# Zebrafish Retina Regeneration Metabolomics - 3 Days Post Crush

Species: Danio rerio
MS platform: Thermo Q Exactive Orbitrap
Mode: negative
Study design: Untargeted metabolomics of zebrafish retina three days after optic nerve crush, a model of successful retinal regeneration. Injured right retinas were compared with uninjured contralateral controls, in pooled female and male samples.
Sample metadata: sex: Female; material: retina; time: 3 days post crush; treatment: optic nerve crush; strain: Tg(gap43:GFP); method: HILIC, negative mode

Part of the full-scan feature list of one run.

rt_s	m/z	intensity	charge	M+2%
715	158.938	4.9e7	-	-
715	314.928	5.2e5	-	-
715	136.990	4.0e5	-	-
715	351.222	3.0e5	-	-
716	117.928	8.0e6	-	-
716	141.016	6.6e6	-	-
716	159.939	5.6e6	-	-
717	116.927	7.4e7	1	3
720	117.928	8.2e6	-	-
720	134.894	3.6e5	-	-
720	198.931	2.7e5	-	-
721	116.928	7.3e7	-	-
721	158.938	5.1e7	-	-
721	99.925	8.0e5	-	-
721	101.023	2.8e5	-	-
722	156.944	2.6e6	-	-
722	143.107	1.7e6	-	-
723	133.076	3.7e5	-	-
724	116.927	6.9e7	-	-
725	84.008	6.0e5	-	-
726	155.001	1.0e7	-	-
726	129.055	5.5e5	-	-
727	158.938	5.3e7	-	-
727	159.939	6.0e6	-	-
727	134.894	6.0e5	-	-
727	132.923	3.7e5	-	-
727	101.023	2.8e5	-	-
729	84.008	7.0e5	-	-
730	191.107	2.6e5	1	-
732	116.927	7.0e7	1	3
733	117.928	8.0e6	-	-
733	141.016	6.4e6	-	-
733	158.937	1.0e6	-	-
734	143.107	1.7e6	-	-
736	134.894	6.6e5	-	-
739	116.927	6.7e7	1	-
740	84.008	1.3e6	-	-
742	155.001	9.0e6	-	-
742	101.023	2.6e5	-	-
743	116.928	6.2e7	1	-
743	84.008	1.5e6	-	-
746	116.928	6.7e7	-	-
746	141.016	6.3e6	-	-
746	114.933	3.5e6	-	-
746	156.944	2.9e6	-	-
746	99.925	7.5e5	-	-
746	132.923	4.3e5	-	-
748	116.927	6.7e7	-	-
750	134.894	7.0e5	-	-
750	132.923	4.0e5	-	-
751	116.927	6.4e7	-	-
752	117.928	7.2e6	-	-
752	159.939	6.1e6	-	-
753	158.938	5.4e7	-	-
753	143.107	1.8e6	-	-
753	78.918	2.9e5	-	-
754	133.076	3.9e5	-	-
754	116.930	3.6e5	-	-
754	101.023	2.9e5	-	-
758	84.008	1.6e6	-	-
760	99.925	7.3e5	-	-
760	116.930	4.3e5	-	-
761	117.928	6.8e6	-	-
761	156.944	2.6e6	-	-
762	155.001	8.3e6	-	-
762	159.939	5.8e6	-	-
762	133.076	3.5e5	-	-
763	141.016	5.9e6	-	-
764	117.928	6.9e6	-	-
769	158.938	5.2e7	-	-
769	117.928	6.9e6	-	-
769	132.923	4.1e5	-	-
770	118.926	1.8e6	-	-
770	134.894	1.1e6	-	-
771	116.927	6.4e7	-	-
771	159.939	6.1e6	-	-
771	182.988	3.2e6	-	-
771	156.944	2.8e6	-	-
771	143.107	1.6e6	-	-
771	99.925	7.6e5	-	-
773	158.942	3.0e5	-	-
777	117.928	6.9e6	-	-
777	141.016	5.6e6	-	-
777	101.023	3.1e5	-	-
778	143.107	1.7e6	-	-
778	183.934	1.1e6	-	-
778	132.923	4.7e5	-	-
778	129.091	3.9e5	-	-
781	134.894	1.3e6	-	-
782	130.956	4.1e5	-	-
785	116.928	5.4e7	-	-
785	134.894	1.1e6	-	-
787	130.956	5.0e5	-	-
788	116.927	5.6e7	-	-
789	132.922	3.7e5	-	-
793	155.001	7.3e6	-	-
794	158.938	5.0e7	-	-
794	216.854	2.1e6	-	-
794	130.956	5.4e5	-	-
794	129.091	4.0e5	-	-
795	99.925	7.3e5	-	-
796	116.928	5.2e7	1	-
797	216.854	2.1e6	-	-
798	117.928	6.2e6	-	-
798	156.944	2.7e6	-	-
798	143.107	1.7e6	-	-
798	136.891	6.5e5	-	-
800	116.927	5.7e7	1	-
800	158.938	5.3e7	-	-
800	155.001	7.5e6	-	-
800	117.928	6.5e6	-	-
800	119.034	3.6e6	-	-
801	159.939	6.0e6	-	-
801	138.019	3.4e5	-	-
805	117.928	6.1e6	-	-
805	134.894	1.7e6	-	-
805	130.956	5.9e5	-	-
806	156.944	2.6e6	-	-
807	155.001	7.5e6	-	-
807	158.942	3.0e5	-	-
808	116.927	5.7e7	1	-
809	132.923	4.8e5	-	-
810	116.927	5.2e7	1	-
810	117.928	6.5e6	-	-
813	141.016	5.2e6	-	-
814	134.894	1.5e6	-	-
815	136.891	6.8e5	-	-
816	155.001	7.0e6	-	-
818	116.927	5.5e7	-	-
818	158.938	4.9e7	-	-
818	117.928	6.4e6	-	-
818	130.956	6.1e5	-	-
819	141.016	5.1e6	-	-
820	132.923	5.1e5	-	-
820	116.930	3.2e5	-	-
825	99.925	7.2e5	-	-
826	156.944	2.5e6	-	-
827	133.013	6.5e6	-	-
828	116.927	5.4e7	-	-
828	158.938	4.9e7	-	-
828	155.001	7.3e6	-	-
828	159.939	5.7e6	-	-
828	141.016	5.2e6	-	-
831	132.923	4.6e5	-	-
832	143.107	1.6e6	-	-
832	99.925	7.1e5	-	-
833	117.928	5.9e6	-	-
835	158.942	2.9e5	-	-
836	132.953	2.7e5	-	-
837	117.928	5.9e6	-	-
841	134.894	1.5e6	-	-
843	117.928	6.2e6	-	-
843	119.034	3.5e6	-	-
843	99.925	7.4e5	-	-
843	130.956	6.5e5	-	-
844	158.938	4.8e7	-	-
844	155.001	7.1e6	-	-
844	141.016	5.1e6	-	-
844	156.944	2.5e6	-	-
844	216.854	1.8e6	-	-
844	78.918	3.3e5	-	-
845	116.927	5.4e7	-	-
845	117.928	5.9e6	-	-
847	132.923	5.3e5	-	-
852	116.927	5.2e7	-	-
852	155.001	7.0e6	-	-
856	117.928	5.7e6	-	-
857	143.107	1.8e6	-	-
859	84.008	2.0e6	-	-
859	99.925	7.0e5	-	-
860	158.938	4.9e7	-	-
860	155.001	7.2e6	-	-
860	130.956	6.2e5	-	-
860	132.923	5.3e5	-	-
862	159.939	5.6e6	-	-
862	136.891	7.8e5	-	-
862	99.925	6.8e5	-	-
863	134.046	4.1e5	-	-
865	117.928	5.5e6	-	-
865	130.956	6.2e5	-	-
866	116.928	5.4e7	-	-
866	132.923	5.2e5	-	-
867	117.928	6.0e6	-	-
867	129.091	3.7e5	1	-
872	136.891	6.3e5	-	-
875	116.927	5.3e7	-	-
875	84.008	2.0e6	-	-
876	158.938	4.8e7	-	-
876	155.001	7.3e6	-	-
876	159.939	5.4e6	-	-
876	99.925	7.5e5	-	-
876	132.923	5.7e5	-	-
880	116.927	5.2e7	1	-
881	143.107	1.7e6	-	-
881	132.923	5.5e5	-	-
882	116.927	5.3e7	1	-
882	117.928	5.9e6	-	-
882	134.046	4.8e5	-	-
886	155.001	6.9e6	-	-
887	117.928	5.6e6	-	-
887	130.956	6.8e5	-	-
890	155.001	6.8e6	-	-
890	132.923	5.2e5	-	-
892	116.927	5.0e7	-	-
895	130.956	7.0e5	-	-
